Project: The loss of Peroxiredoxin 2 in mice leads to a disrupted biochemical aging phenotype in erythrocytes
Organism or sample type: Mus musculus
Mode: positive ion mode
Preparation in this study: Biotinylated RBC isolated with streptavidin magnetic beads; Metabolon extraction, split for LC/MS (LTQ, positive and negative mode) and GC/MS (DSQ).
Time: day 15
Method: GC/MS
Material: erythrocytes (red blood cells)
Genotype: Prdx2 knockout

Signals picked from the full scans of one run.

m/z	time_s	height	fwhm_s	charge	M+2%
144.9	894	8.2e4	2	-	-
107.2	894	6.4e4	3	-	-
266.0	894	6.3e4	3	-	-
430.1	894	1.4e5	5	-	-
194.0	894	9.4e4	5	-	-
344.0	894	7.0e4	3	-	-
431.3	894	6.9e4	1	1	-
87.1	894	6.6e4	2	-	-
133.3	894	1.6e5	1	-	-
326.0	894	1.2e5	3	-	-
71.0	894	7.8e4	2	-	-
145.5	895	6.4e4	2	-	-
161.0	895	6.3e4	3	-	-
324.8	895	1.2e5	2	-	-
192.0	895	1.6e5	3	-	-
329.3	895	1.0e5	2	-	-
204.5	895	8.6e4	3	-	-
132.1	895	7.1e4	3	-	-
161.2	895	5.9e4	2	-	-
328.0	896	1.3e5	2	-	-
118.8	896	9.6e4	2	-	-
266.2	896	9.3e4	3	-	-
416.1	896	5.9e4	2	-	-
268.1	896	8.4e4	2	-	-
354.3	896	6.2e4	3	-	-
196.9	896	6.5e4	3	-	-
340.2	897	1.2e5	3	-	-
72.2	897	2.3e5	9	-	-
265.3	897	1.3e5	3	-	-
121.1	897	8.2e4	1	-	-
89.1	897	6.4e4	2	-	-
95.5	897	1.4e5	1	-	-
164.8	897	8.4e4	1	-	-
284.2	897	8.3e4	1	-	-
80.9	897	5.9e4	3	-	-
205.0	898	1.4e5	3	-	-
203.0	898	6.8e4	8	-	-
85.0	898	6.8e4	1	-	-
252.8	898	6.7e4	2	-	-
190.6	898	1.8e5	7	-	-
